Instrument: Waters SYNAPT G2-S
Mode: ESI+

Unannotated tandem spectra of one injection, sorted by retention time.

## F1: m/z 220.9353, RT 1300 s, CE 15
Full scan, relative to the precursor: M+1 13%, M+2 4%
```text
(132.9028 100)
(151.9214 93)
(156.9248 91)
(134.9201 82)
(136.0229 82)
(172.8205 47)
(150.9137 45)
(133.9063 45)
(131.0558 41)
(153.8829 41)
(177.1628 41)
(207.0332 41)
(133.9157 40)
(133.9109 39)
(107.0486 36)
(177.0878 34)
```

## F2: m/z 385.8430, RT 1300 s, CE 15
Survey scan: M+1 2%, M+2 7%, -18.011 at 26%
```text
(254.8475 100)
(188.8629 58)
(284.8415 51)
(130.0688 49)
(281.8763 49)
(301.8428 42)
(255.8127 38)
(314.8135 38)
(265.8093 35)
(256.8167 31)
(195.8960 30)
(270.8629 29)
(119.9277 28)
(266.7928 28)
(356.8240 28)
(284.7976 27)
(334.1227 27)
(262.8326 26)
```

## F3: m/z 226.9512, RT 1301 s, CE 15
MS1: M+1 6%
```text
(132.9037 100)
(149.9060 78)
(218.8659 50)
(150.9157 38)
(122.8833 27)
(176.8984 27)
(190.9328 26)
(103.0442 26)
(168.9262 19)
(133.9069 17)
```

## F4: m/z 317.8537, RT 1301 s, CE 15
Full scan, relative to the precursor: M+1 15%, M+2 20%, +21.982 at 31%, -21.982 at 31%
```text
(211.8498 100)
(103.0559 63)
(282.8311 61)
(195.8615 58)
(234.8493 58)
(190.8271 56)
(132.9053 54)
(287.8482 54)
(211.8779 51)
(137.0778 49)
(251.8411 49)
(265.8579 49)
(217.8764 47)
(215.8245 46)
(258.9052 46)
(281.2382 44)
(195.8689 41)
(238.8678 39)
```

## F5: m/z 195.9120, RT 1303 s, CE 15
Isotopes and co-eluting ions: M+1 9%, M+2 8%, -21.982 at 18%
```text
(112.9346 100)
(122.9140 78)
(138.9668 56)
(107.0492 55)
(119.9149 53)
(134.9011 53)
(149.9090 53)
(133.9144 50)
```

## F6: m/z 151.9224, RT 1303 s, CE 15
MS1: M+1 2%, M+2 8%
```text
(139.6688 100)
(120.3191 93)
```

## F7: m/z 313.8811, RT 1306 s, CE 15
```text
(156.0789 100)
(102.0903 69)
(108.0465 43)
(212.8764 40)
(173.0602 32)
(179.8544 29)
(188.0806 29)
(188.8445 26)
(300.8624 26)
(235.8341 25)
(116.9351 24)
(268.8215 23)
(134.8902 21)
(207.8589 21)
(108.0419 20)
(174.0562 20)
(215.8680 20)
(194.9101 20)
```

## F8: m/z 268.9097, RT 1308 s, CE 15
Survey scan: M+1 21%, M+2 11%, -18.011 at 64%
```text
(209.8773 100)
(210.8824 89)
(227.8875 45)
(150.9163 42)
(206.8982 40)
(210.8755 33)
(216.9444 31)
(112.9035 29)
(164.9254 29)
(192.9797 29)
(142.9013 26)
(188.9116 26)
(127.8766 25)
(140.9590 25)
(230.8927 24)
(176.9121 22)
(212.8757 22)
(189.2303 22)
```

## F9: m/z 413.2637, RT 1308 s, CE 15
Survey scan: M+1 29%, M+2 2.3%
```text
(413.2627 100)
(236.8463 65)
(265.8064 62)
(304.7859 61)
(260.9091 49)
(285.8235 47)
(190.9026 44)
(168.0812 42)
(228.8472 40)
(358.8465 40)
(249.8387 39)
(191.0732 37)
(205.8383 36)
(327.8075 35)
(359.1326 35)
(204.9394 31)
(408.9330 31)
(131.0859 31)
```

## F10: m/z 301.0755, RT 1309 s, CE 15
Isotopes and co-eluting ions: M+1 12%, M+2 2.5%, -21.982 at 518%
```text
(209.8737 100)
(195.8656 33)
(212.8736 29)
(208.8342 25)
(227.8840 24)
(284.8826 22)
(209.8687 22)
(239.8754 20)
(264.8765 20)
(172.8637 18)
(155.8825 17)
(197.9049 17)
(178.8791 17)
(211.8868 17)
(240.8818 17)
(237.8471 15)
(238.8773 13)
(188.1496 12)
```

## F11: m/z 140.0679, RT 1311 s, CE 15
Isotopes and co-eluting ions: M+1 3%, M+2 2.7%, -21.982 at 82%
```text
(121.9232 100)
(100.9463 64)
```

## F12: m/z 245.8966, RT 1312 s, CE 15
```text
(196.9161 100)
(150.1134 72)
(151.9194 45)
(198.9172 43)
(180.9195 42)
(198.9307 42)
(156.8885 38)
(141.8608 38)
(142.9244 36)
(157.9444 36)
(177.0634 36)
(130.8792 32)
(136.9056 30)
(181.9200 30)
(182.9322 28)
(209.8757 28)
(233.0620 28)
(142.9496 26)
```

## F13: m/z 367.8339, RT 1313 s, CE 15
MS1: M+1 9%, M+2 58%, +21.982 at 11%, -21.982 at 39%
```text
(289.8459 100)
(350.0760 75)
(132.9920 58)
(144.9299 55)
(231.0562 55)
(312.7884 55)
(309.7950 50)
(310.7940 47)
(264.8162 43)
(267.0019 43)
(350.7614 43)
(189.0462 41)
(287.8533 41)
(309.8028 35)
(249.8302 34)
(250.8357 33)
(253.8951 33)
(287.8112 29)
```

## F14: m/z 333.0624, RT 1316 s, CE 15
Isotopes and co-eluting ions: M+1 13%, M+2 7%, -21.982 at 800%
```text
(240.8797 100)
(218.9000 89)
(205.8635 87)
(209.8619 84)
(259.8849 84)
(268.8717 79)
(116.9332 76)
(218.8853 68)
(253.8789 68)
(218.8393 63)
(175.8304 61)
(202.8574 61)
(211.8134 61)
(249.8332 61)
(285.1273 61)
(251.9450 55)
(130.0664 53)
(251.8350 53)
```

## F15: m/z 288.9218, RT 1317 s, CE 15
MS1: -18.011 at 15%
```text
(229.8824 100)
(212.8680 97)
(172.8588 84)
(152.9026 72)
(132.9012 63)
(232.8329 57)
(211.8562 55)
(211.8904 49)
(269.9119 43)
(247.8766 42)
(182.9132 40)
(123.9321 36)
(186.8839 36)
(216.8707 36)
(113.8683 34)
(213.8786 33)
(159.9305 31)
(200.8706 31)
```

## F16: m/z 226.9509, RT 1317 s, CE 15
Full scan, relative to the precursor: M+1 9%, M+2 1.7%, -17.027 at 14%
```text
(214.0779 100)
(130.0648 93)
(199.1027 79)
(211.1208 67)
(149.9085 62)
(166.9350 60)
(185.8900 55)
(166.9302 40)
(211.0573 40)
(180.9417 36)
(158.8677 33)
```

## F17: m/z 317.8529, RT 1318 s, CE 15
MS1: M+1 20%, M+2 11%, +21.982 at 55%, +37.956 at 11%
```text
(312.0875 100)
(194.8341 96)
(299.7413 96)
(195.8808 69)
(286.7924 60)
(305.1040 58)
(224.8988 56)
(253.8186 56)
(272.9032 56)
(212.8794 50)
(233.8382 50)
(280.8312 44)
(184.2109 42)
(235.0929 42)
(238.8704 42)
(284.8783 42)
(170.8922 41)
(166.8987 40)
```

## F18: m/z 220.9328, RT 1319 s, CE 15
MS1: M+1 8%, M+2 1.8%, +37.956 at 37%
```text
(151.9221 100)
(160.8846 48)
(133.9124 39)
(192.0982 34)
(111.8944 34)
(121.0767 27)
(112.9018 23)
(138.9603 23)
(118.9207 22)
(184.7817 22)
(191.0234 22)
(184.8397 18)
```

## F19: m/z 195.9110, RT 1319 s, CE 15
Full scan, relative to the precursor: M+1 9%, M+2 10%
```text
(174.9763 100)
(116.9295 86)
(157.8954 57)
(122.0591 43)
(184.8857 43)
(176.1601 41)
```

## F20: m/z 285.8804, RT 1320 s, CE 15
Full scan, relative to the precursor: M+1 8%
```text
(209.8772 100)
(209.8719 67)
(227.8857 32)
(210.8753 12)
(212.8705 11)
(211.8685 11)
(229.8745 10)
(140.9849 10)
(213.8974 10)
(200.8371 9)
(192.8702 8)
(251.8271 8)
(207.8719 8)
(211.8454 8)
(172.8612 7)
(161.9137 7)
(164.0567 7)
(180.9471 7)
```

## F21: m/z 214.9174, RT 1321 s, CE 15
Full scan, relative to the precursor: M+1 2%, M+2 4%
```text
(134.9035 100)
(112.9227 55)
(202.0753 55)
(122.0946 49)
(115.0556 45)
(140.9169 35)
(109.8958 32)
(114.9550 30)
(128.9081 28)
(138.9906 27)
(141.0082 25)
(132.9025 23)
(166.9737 23)
(149.9049 21)
```

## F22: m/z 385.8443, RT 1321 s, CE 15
```text
(307.3708 100)
(318.7345 76)
(283.8421 67)
(297.8373 64)
(224.9103 60)
(184.8871 54)
(256.8465 48)
(270.8643 45)
(272.7956 44)
(352.8056 44)
(272.8582 43)
(279.8398 42)
(274.8593 40)
(284.8038 38)
(212.8606 36)
(279.0952 36)
(186.9164 35)
(263.7941 35)
```

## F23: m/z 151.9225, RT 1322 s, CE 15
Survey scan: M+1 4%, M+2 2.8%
```text
(139.9332 100)
(119.7627 80)
(132.1919 60)
(128.8718 54)
(139.5922 51)
(114.9885 46)
```

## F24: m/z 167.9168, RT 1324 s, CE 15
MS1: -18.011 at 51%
```text
(104.9588 100)
```

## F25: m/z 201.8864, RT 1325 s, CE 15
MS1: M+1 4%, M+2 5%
```text
(130.9078 100)
```

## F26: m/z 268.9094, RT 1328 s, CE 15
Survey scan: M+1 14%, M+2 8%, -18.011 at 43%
```text
(210.8798 100)
(238.9668 67)
(135.0020 62)
(171.8586 53)
(171.0771 41)
(211.8759 35)
(141.9727 33)
(132.9040 31)
(188.1255 31)
(193.8717 31)
(220.8024 31)
(156.8867 29)
(150.9117 28)
(204.0664 27)
(234.8896 27)
(227.8806 26)
(167.9197 26)
(226.1052 24)
```

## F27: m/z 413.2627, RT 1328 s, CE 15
```text
(137.0618 100)
(332.8041 98)
(347.8153 98)
(204.8323 94)
(366.7621 81)
(206.8477 79)
(413.2689 67)
(378.7886 54)
(193.8428 54)
(154.0795 52)
(345.8251 52)
(274.8544 50)
(310.8032 50)
(333.2692 50)
(266.8102 48)
(284.8475 48)
(274.9475 46)
(297.8203 46)
```

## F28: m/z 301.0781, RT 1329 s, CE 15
```text
(197.8387 100)
(172.8640 85)
(209.8746 76)
(210.8810 75)
(136.8800 63)
(228.8980 51)
(216.0112 48)
(210.0008 45)
(290.8706 45)
(164.9337 37)
(144.8703 34)
(227.8852 34)
(202.8980 28)
(194.9973 27)
(196.8573 27)
(216.8947 27)
(282.8558 27)
(113.9086 25)
```

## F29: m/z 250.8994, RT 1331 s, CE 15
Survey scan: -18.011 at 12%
```text
(134.9008 100)
(176.9114 91)
(133.9108 80)
(194.9104 67)
(201.9266 62)
(131.0728 58)
(172.2090 58)
(151.9327 51)
(154.0625 49)
(132.9039 47)
(194.0682 47)
(176.9011 44)
(139.8660 44)
(132.8908 42)
(150.9177 40)
(182.9114 40)
(212.9199 38)
(134.0217 36)
```

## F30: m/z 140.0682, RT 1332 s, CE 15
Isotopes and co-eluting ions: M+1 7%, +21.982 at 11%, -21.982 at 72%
```text
(120.9798 100)
```

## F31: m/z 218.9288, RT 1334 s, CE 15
```text
(129.9016 100)
```

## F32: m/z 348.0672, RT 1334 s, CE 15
```text
(204.8332 100)
(136.0598 77)
(136.0650 50)
(266.8358 35)
(156.8884 34)
(257.8384 34)
(189.8700 31)
(258.8313 31)
(266.8286 31)
(249.8294 28)
(249.8370 28)
(248.8278 26)
(181.0587 26)
(284.8562 25)
(161.0611 21)
(267.8477 21)
(191.8598 19)
(201.9685 19)
```

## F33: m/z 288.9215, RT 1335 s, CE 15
```text
(105.0465 100)
(210.8770 82)
(194.8665 52)
(243.8599 44)
(248.8579 42)
(224.8356 39)
(140.8707 36)
(213.8727 34)
(134.9028 32)
(159.9895 32)
(242.8792 31)
(167.9169 29)
(155.0878 28)
(264.9262 28)
(142.8673 28)
(251.9001 27)
(212.8827 27)
(129.0808 25)
```

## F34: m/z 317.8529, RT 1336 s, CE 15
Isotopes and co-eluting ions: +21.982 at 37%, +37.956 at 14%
```text
(273.8535 100)
(232.8286 76)
(174.8671 72)
(210.8782 70)
(269.7887 70)
(145.9143 68)
(203.0472 68)
(231.9767 68)
(278.8608 68)
(260.8644 65)
(267.8369 65)
(184.8930 57)
(178.0711 53)
(202.9886 50)
(277.3006 49)
(300.8545 49)
(136.0032 46)
(112.9216 44)
```

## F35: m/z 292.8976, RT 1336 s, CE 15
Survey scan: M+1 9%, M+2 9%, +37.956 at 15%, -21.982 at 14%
```text
(209.8753 100)
(200.8829 79)
(226.8856 78)
(248.8856 73)
(180.8966 68)
(210.8851 68)
(240.8852 67)
(172.8712 60)
(116.8766 56)
(191.8967 54)
(212.8709 52)
(253.1576 52)
(164.0131 51)
(132.9063 47)
(232.8514 46)
(208.0769 41)
(187.9368 40)
(224.1027 36)
```

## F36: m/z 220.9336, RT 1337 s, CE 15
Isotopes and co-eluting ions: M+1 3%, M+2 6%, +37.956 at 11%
```text
(151.9231 100)
(133.9109 83)
(202.0757 73)
(186.9721 67)
(152.1610 65)
(191.0047 40)
(169.9308 38)
(196.9130 38)
(103.0562 35)
(166.0698 35)
(111.8944 35)
(143.9181 33)
(164.9353 33)
(113.9124 29)
```

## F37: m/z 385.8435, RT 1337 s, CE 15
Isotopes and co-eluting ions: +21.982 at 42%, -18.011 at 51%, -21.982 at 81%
```text
(283.8357 100)
(300.8159 91)
(323.8294 91)
(257.8560 88)
(257.2405 82)
(235.1679 74)
(236.8643 74)
(204.8237 71)
(249.8369 71)
(286.9692 71)
(272.8570 68)
(277.8293 68)
(280.9064 68)
(326.8011 68)
(190.8587 65)
(278.8025 65)
(248.8260 62)
(237.8378 59)
```

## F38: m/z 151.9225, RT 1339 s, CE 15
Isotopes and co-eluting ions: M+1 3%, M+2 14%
```text
(106.8099 100)
(147.4542 85)
(118.9302 65)
```

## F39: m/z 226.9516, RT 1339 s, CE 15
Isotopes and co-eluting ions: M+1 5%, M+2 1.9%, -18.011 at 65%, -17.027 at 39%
```text
(140.8966 100)
(188.9028 100)
(132.9063 90)
(154.8972 90)
(168.1759 73)
(149.9058 73)
(104.9878 70)
(150.9110 70)
(136.9682 69)
(133.9110 63)
(153.9145 63)
(196.8793 60)
(156.8916 50)
(172.8985 50)
```

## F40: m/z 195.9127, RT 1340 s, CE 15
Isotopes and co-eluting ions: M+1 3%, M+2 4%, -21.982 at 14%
```text
(116.9320 100)
(135.0467 58)
(150.9131 58)
(140.0610 52)
(156.9767 52)
(151.9293 45)
(118.9219 42)
(152.8678 42)
```

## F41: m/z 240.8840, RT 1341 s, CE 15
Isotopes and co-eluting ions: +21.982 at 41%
```text
(158.9760 100)
(132.9029 74)
(185.8842 52)
(208.9260 52)
(134.9055 43)
(176.9084 43)
(164.0005 42)
(237.2912 38)
(152.1942 38)
(172.8617 36)
(206.8944 36)
(209.9549 36)
```

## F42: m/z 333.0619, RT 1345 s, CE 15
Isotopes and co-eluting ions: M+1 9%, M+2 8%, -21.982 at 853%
```text
(268.8746 100)
(281.2791 89)
(291.8472 83)
(180.8924 64)
(287.8554 57)
(149.9032 49)
(235.8173 47)
(247.8245 45)
(292.8466 45)
(299.8434 45)
(251.8275 44)
(232.8300 43)
(276.8482 43)
(204.8299 43)
(214.9196 40)
(162.8773 38)
(216.9173 38)
(172.8658 37)
```

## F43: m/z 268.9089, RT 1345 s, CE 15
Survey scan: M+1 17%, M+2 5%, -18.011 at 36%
```text
(194.8685 100)
(196.9167 63)
(210.8777 61)
(210.8922 54)
(171.8621 45)
(160.8891 45)
(216.8903 43)
(134.9068 40)
(192.8825 39)
(230.9553 36)
(232.9009 36)
(119.9433 35)
(210.8859 31)
(228.8849 30)
(212.8440 29)
(243.8161 29)
(192.8704 28)
(211.8708 28)
```

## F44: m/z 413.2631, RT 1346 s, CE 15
```text
(355.8023 100)
(224.8915 78)
(307.8357 78)
(301.1328 76)
(282.8067 69)
(301.1471 63)
(326.0352 61)
(207.2297 57)
(190.8753 55)
(323.8485 53)
(227.8873 51)
(262.8493 51)
(166.0491 47)
(202.0709 43)
(328.7875 41)
(264.7938 39)
(352.9701 39)
(413.2613 39)
```

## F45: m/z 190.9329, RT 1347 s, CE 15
```text
(132.9036 100)
(150.9190 24)
(107.0480 23)
(119.1391 20)
(135.0423 19)
(116.9129 16)
(182.8483 15)
(135.1506 13)
(173.9284 11)
(128.9006 11)
(178.0730 11)
(130.9071 10)
(178.0432 10)
(185.1664 10)
(187.9805 9)
(133.9022 8)
```

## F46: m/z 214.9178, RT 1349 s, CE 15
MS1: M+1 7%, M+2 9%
```text
(140.9188 100)
(168.9237 85)
(177.9083 76)
(126.8741 73)
(187.1495 72)
(134.9034 64)
(169.1567 61)
(150.9147 58)
(155.9468 58)
(115.0312 55)
(136.9068 55)
(167.9169 51)
(155.8560 48)
(160.0172 48)
(196.8951 45)
```

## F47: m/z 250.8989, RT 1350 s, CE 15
```text
(228.7827 100)
(132.9028 55)
(135.9094 53)
(133.9158 51)
(170.9036 34)
(194.9095 34)
(208.9195 31)
(133.9112 30)
(156.1400 29)
(136.0618 27)
(169.0431 27)
(151.9226 24)
(168.9250 23)
(169.9278 23)
(173.8631 22)
(150.9862 22)
(176.8981 21)
(146.9185 21)
```

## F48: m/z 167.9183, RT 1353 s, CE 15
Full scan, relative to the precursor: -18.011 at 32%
```text
(128.4422 100)
(114.6249 61)
```

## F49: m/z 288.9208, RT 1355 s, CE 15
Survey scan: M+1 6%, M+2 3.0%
```text
(206.9014 100)
(193.0649 68)
(233.8346 60)
(211.8676 58)
(210.8720 53)
(277.0658 51)
(196.8793 40)
(273.8568 39)
(172.8623 36)
(159.0923 35)
(101.9923 34)
(195.2176 34)
(132.9719 34)
(250.8400 33)
(114.8796 32)
(146.9063 31)
(180.9157 31)
(206.9215 29)
```

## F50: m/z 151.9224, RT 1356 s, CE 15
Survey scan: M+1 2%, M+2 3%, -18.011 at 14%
```text
(116.9319 100)
(113.9614 55)
```

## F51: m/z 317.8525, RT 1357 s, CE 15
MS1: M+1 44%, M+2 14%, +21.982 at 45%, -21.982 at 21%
```text
(216.8272 100)
(184.8864 89)
(193.8402 80)
(157.8725 77)
(189.0038 75)
(235.1365 75)
(253.8464 75)
(128.9072 73)
(199.8806 66)
(303.0959 66)
(189.9880 61)
(198.8395 61)
(177.0610 59)
(248.8572 52)
(227.8841 50)
(112.9224 48)
(145.0850 48)
(262.0615 45)
```

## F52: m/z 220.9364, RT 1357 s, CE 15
```text
(133.9120 100)
(150.9157 61)
(132.9013 59)
(152.9219 59)
(181.0912 55)
(151.9222 51)
(178.8921 49)
(129.8803 46)
(116.9092 38)
(162.9670 38)
(181.0643 38)
(118.1343 32)
(142.0678 32)
(163.1368 32)
(129.0684 30)
(129.9025 30)
(178.9077 30)
(151.9572 28)
```

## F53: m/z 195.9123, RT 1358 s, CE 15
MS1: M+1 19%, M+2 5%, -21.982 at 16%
```text
(121.9539 100)
(156.1988 74)
(158.9684 57)
(120.9529 45)
(117.9930 41)
(156.9603 38)
(132.9059 28)
(138.9523 28)
(189.0528 23)
(108.0519 22)
(122.9710 22)
(133.9140 22)
(160.8549 22)
(180.9864 22)
(144.0506 20)
(189.0755 20)
```

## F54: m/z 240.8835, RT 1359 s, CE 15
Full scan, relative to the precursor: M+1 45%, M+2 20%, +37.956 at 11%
```text
(117.0690 100)
(138.9062 64)
(188.9268 57)
(156.8946 50)
(166.9074 50)
(155.8552 48)
(200.8650 48)
(216.9372 43)
(149.9299 43)
(132.9086 42)
(239.0548 39)
(191.9980 36)
(206.8696 36)
(150.9058 36)
(111.9061 34)
(140.9573 34)
(198.1805 34)
(109.8475 32)
```

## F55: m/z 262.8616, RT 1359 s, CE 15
```text
(209.8726 100)
(244.9276 68)
(192.8672 61)
(179.8829 52)
(156.8896 50)
(207.8749 50)
(150.9159 47)
(227.8817 47)
(156.8941 45)
(203.8645 44)
(210.8692 36)
(162.8736 35)
(184.8645 35)
(216.9397 35)
(226.9217 31)
(204.8330 29)
(170.9951 28)
(211.8720 28)
```

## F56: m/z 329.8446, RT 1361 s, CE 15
```text
(212.8457 100)
(116.1069 89)
(232.8354 82)
(240.8727 80)
(225.0492 73)
(156.0747 71)
(311.0842 71)
(249.8254 67)
(287.8518 67)
(226.8690 65)
(205.0551 64)
(250.8397 60)
(251.8301 60)
(325.8603 60)
(216.8561 58)
(271.8346 58)
(270.8478 56)
(123.0700 56)
```

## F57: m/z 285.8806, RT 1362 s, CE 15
```text
(209.8727 100)
(228.8924 25)
(227.8809 24)
(210.8792 22)
(211.8698 22)
(210.8699 22)
(211.8777 12)
(222.1126 12)
(245.8800 12)
(207.8815 10)
(227.8672 10)
(250.8993 10)
(150.9140 10)
(188.8267 8)
(209.9949 8)
(227.8870 8)
(240.8817 8)
(210.8864 8)
```

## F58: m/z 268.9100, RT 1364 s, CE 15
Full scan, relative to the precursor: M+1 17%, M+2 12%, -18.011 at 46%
```text
(161.0949 100)
(205.8706 96)
(171.8585 95)
(208.8784 80)
(209.8787 77)
(221.8695 70)
(205.8629 61)
(202.8921 57)
(250.9068 57)
(230.8857 55)
(211.8708 52)
(181.0735 48)
(154.9265 45)
(141.0544 43)
(194.9209 43)
(212.8709 43)
(227.8833 43)
(234.8781 43)
```

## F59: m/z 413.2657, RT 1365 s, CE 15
```text
(234.8452 100)
(314.8503 61)
(128.9592 57)
(275.1237 57)
(337.7484 55)
(326.0511 53)
(373.8107 53)
(169.9278 51)
(288.7618 51)
(356.7990 47)
(176.0304 45)
(286.8590 45)
(203.8029 43)
(266.8016 43)
(267.8513 43)
(349.8186 43)
(218.8539 41)
(235.8732 41)
```

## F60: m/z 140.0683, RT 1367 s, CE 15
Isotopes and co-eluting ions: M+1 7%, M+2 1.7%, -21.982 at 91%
```text
(104.7528 100)
```
